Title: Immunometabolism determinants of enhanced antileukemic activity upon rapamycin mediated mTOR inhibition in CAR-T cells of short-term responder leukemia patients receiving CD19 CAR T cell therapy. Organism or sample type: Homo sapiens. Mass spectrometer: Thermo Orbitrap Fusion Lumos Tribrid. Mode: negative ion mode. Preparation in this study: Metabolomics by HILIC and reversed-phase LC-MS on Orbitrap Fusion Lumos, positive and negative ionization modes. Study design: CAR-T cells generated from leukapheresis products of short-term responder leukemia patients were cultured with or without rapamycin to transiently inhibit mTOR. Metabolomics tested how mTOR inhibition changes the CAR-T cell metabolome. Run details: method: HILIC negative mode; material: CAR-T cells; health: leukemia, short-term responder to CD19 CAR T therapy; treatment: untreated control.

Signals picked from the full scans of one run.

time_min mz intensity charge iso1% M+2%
1.18 291.1602 1.3e5 - - -
1.18 100.9260 1.2e5 - - -
1.18 197.0043 1.2e5 - - -
1.18 251.1653 1.1e5 - - -
1.18 167.0714 1.1e5 - - -
1.18 279.1606 1.0e5 - - -
1.18 267.1965 9.9e4 - - -
1.18 151.0401 9.7e4 - - -
1.18 329.2347 9.7e4 - - -
1.18 223.0976 9.1e4 - - -
1.18 226.1085 8.5e4 - - -
1.18 113.9943 8.3e4 - - -
1.18 213.0768 8.2e4 - - -
1.18 257.1029 7.0e4 - - -
1.18 187.0613 6.9e4 - - -
1.19 241.0390 4.8e5 - - -
1.19 285.2072 3.1e5 - - -
1.19 193.0870 3.0e5 - - -
1.19 243.1601 2.4e5 - - -
1.19 185.1183 2.4e5 - - -
1.19 313.2385 2.3e5 - - -
1.19 277.1445 2.1e5 - - -
1.19 243.1966 1.9e5 - - -
1.19 281.1759 1.7e5 - - -
1.19 310.2025 1.6e5 - - -
1.19 325.1659 1.6e5 - - -
1.19 257.2122 1.5e5 - - -
1.19 255.1602 1.5e5 - - -
1.19 192.1155 1.4e5 - - -
1.19 99.0452 1.3e5 - - -
1.19 315.2541 1.3e5 - - -
1.19 295.1550 1.3e5 - - -
1.19 215.1288 1.2e5 - - -
1.19 301.0057 1.1e5 - - -
1.19 287.2229 1.0e5 - - -
1.19 265.1809 1.0e5 - - -
1.19 327.2177 9.9e4 - - -
1.19 327.2539 9.5e4 - - -
1.19 285.1345 9.0e4 - - -
1.19 226.0071 8.8e4 - - -
1.19 213.1133 8.5e4 - - -
1.19 297.1706 8.5e4 - - -
1.19 285.1708 7.2e4 - - -
1.20 253.1445 4.8e5 - - -
1.20 209.1546 4.1e5 - - -
1.20 235.1215 4.0e5 - - -
1.20 395.2440 3.6e5 - - -
1.20 269.1311 3.1e5 1 24 -
1.20 431.0516 2.7e5 - - -
1.20 463.3277 2.5e5 - - -
1.20 405.2859 1.9e5 - - -
1.20 247.1704 1.9e5 - - -
1.20 228.1605 1.8e5 - - -
1.20 292.1918 1.7e5 - - -
1.20 215.0925 1.7e5 - - -
1.20 273.1345 1.6e5 - - -
1.20 229.1444 1.6e5 - - -
1.20 229.1809 1.5e5 - - -
1.20 215.1652 1.5e5 - - -
1.20 173.1183 1.4e5 - - -
1.20 271.1914 1.3e5 - - -
1.20 185.0819 1.3e5 - - -
1.20 797.5347 1.3e5 - - -
1.20 243.1237 1.2e5 - - -
1.20 231.1755 1.2e5 - - -
1.20 255.1238 1.2e5 - - -
1.20 199.0976 1.2e5 - - -
1.20 489.3436 1.2e5 - - -
1.20 227.0925 1.1e5 - - -
1.20 462.1357 1.1e5 - - -
1.20 761.5341 1.1e5 - - -
1.20 201.1133 1.1e5 - - -
1.20 305.1606 1.0e5 - - -
1.20 745.5023 1.0e5 - - -
1.20 187.1340 1.0e5 - - -
1.20 259.1186 9.7e4 - - -
1.20 283.1552 9.6e4 - - -
1.20 229.1081 9.4e4 - - -
1.20 474.3439 9.0e4 - - -
1.20 198.1136 8.7e4 - - -
1.20 267.1600 7.4e4 - - -
1.20 329.1609 6.7e4 - - -
1.20 289.1294 6.0e4 - - -
1.20 287.1139 6.0e4 - - -
1.20 315.1449 5.9e4 - - -
1.20 122.0248 5.5e4 - - -
1.21 773.5338 4.6e5 - - -
1.21 790.5386 3.8e5 - - -
1.21 778.5715 3.5e5 - - -
1.21 772.5284 3.4e5 - - -
1.21 291.9887 2.1e5 - - -
1.21 780.5903 1.7e5 - - -
1.21 532.4221 1.5e5 - - -
1.21 471.2601 1.1e5 - - -
1.21 240.9696 8.9e4 - - -
1.21 758.5771 8.1e4 - - -
1.21 232.9754 7.9e4 - - -
1.21 447.3332 7.5e4 - - -
1.22 191.0198 4.9e5 - - -
1.22 764.5228 3.8e5 1 62 -
1.22 195.0449 3.1e5 - - -
1.22 728.5600 3.1e5 1 38 -
1.22 726.5438 3.0e5 1 46 -
1.22 738.5090 2.8e5 1 51 -
1.22 717.5276 2.3e5 1 43 -
1.22 770.5694 2.2e5 1 47 -
1.22 788.5250 1.6e5 1 60 -
1.22 736.5293 1.6e5 1 51 -
1.22 720.4968 1.3e5 1 65 -
1.22 698.5138 1.3e5 - - -
1.22 762.5082 1.2e5 - - -
1.22 297.1471 1.1e5 - - -
1.22 730.5394 9.5e4 - - -
1.22 730.5753 9.4e4 - - -
1.22 114.9204 6.6e4 - - -
1.22 472.9708 6.1e4 - - -
1.22 756.5546 6.0e4 - - -
1.22 738.5453 5.9e4 - - -
1.23 740.5238 2.0e5 1 38 -
1.23 714.5086 1.3e5 1 39 -
1.24 93.0095 4.3e5 - - -
1.24 764.5482 2.7e5 1 49 -
1.24 672.4980 8.2e4 - - -
1.24 92.9749 5.6e4 - - -
1.25 716.5243 5.1e5 - - -
1.25 142.9442 1.9e5 - - -
1.25 348.9745 1.6e5 - - -
1.25 102.9320 1.5e5 - - -
1.25 688.4930 7.9e4 - - -
1.25 690.5085 6.0e4 - - -
1.25 242.9601 4.4e4 - - -
1.27 154.0986 3.2e5 - - -
1.27 273.9785 1.0e5 - - -
1.27 114.9206 6.9e4 - - -
1.27 255.9680 4.3e4 - - -
1.28 123.9021 2.3e5 - - -
1.28 125.9000 9.1e4 - - -
1.28 221.8005 5.8e4 - - -
1.28 117.9191 5.6e4 - - -
1.28 161.0456 4.6e4 - - -
1.28 123.0564 4.1e4 - - -
1.29 98.9392 2.6e5 - - -
1.29 271.9630 1.6e5 1 22 -
1.29 147.9466 1.4e5 - - -
1.29 132.9426 1.3e5 - - -
1.29 246.9844 6.0e4 - - -
1.29 222.1611 6.0e4 - - -
1.29 103.9568 5.3e4 - - -
1.29 194.1299 4.9e4 - - -
1.29 257.9836 4.6e4 - - -
1.30 128.9498 2.0e5 - - -
1.30 133.9236 1.1e5 - - -
1.30 149.9448 6.6e4 - - -
1.30 135.0506 4.5e4 - - -
1.30 131.9443 4.3e5 1 10 -
1.30 116.9211 2.2e5 - - -
1.30 113.9263 1.1e5 - - -
1.30 747.5666 5.5e4 - - -
1.30 689.5590 5.2e4 - - -
1.30 789.6135 4.9e4 - - -
1.30 201.0256 4.8e4 - - -
1.31 245.9837 5.2e5 - - -
1.31 259.9993 2.7e5 - - -
1.31 687.5451 1.5e5 1 36 -
1.31 759.5675 6.4e4 1 55 -
1.31 212.9109 5.1e4 - - -
1.31 194.9886 4.9e4 - - -
1.32 293.0035 5.8e4 - - -
1.32 116.9332 4.9e4 - - -
1.32 197.0042 4.4e4 - - -
1.33 263.9497 3.6e5 1 11 -
1.33 323.9612 8.9e4 - - -
1.33 242.1036 6.0e4 - - -
1.33 733.5512 6.0e4 - - -
1.33 484.9997 5.9e4 - - -
1.33 197.0932 5.1e4 - - -
1.33 448.1378 4.9e4 - - -
1.34 263.9399 3.7e5 1 16 -
1.34 203.0020 9.6e4 - - -
1.34 108.9963 8.2e4 - - -
1.34 88.0150 5.8e4 - - -
1.34 305.9868 5.7e4 - - -
1.34 449.1501 5.5e4 - - -
1.34 288.0295 4.6e4 - - -
1.34 90.0278 4.5e4 - - -
1.34 144.0666 4.3e4 - - -
1.35 96.9697 1.4e5 - - -
1.35 112.9899 1.0e5 - - -
1.35 242.4978 7.6e4 - - -
1.35 160.9367 6.7e4 - - -
1.36 265.9469 1.3e5 - - -
1.36 121.0139 5.8e4 - - -
1.36 114.9206 5.3e4 - - -
1.37 251.0959 4.9e5 1 11 -
1.37 248.0800 2.3e5 2 31 -
1.37 169.0174 2.0e5 - - -
1.37 214.9881 7.1e4 - - -
1.38 172.9579 2.5e5 - - -
1.38 242.0129 1.4e5 - - -
1.38 112.9809 9.6e4 - - -
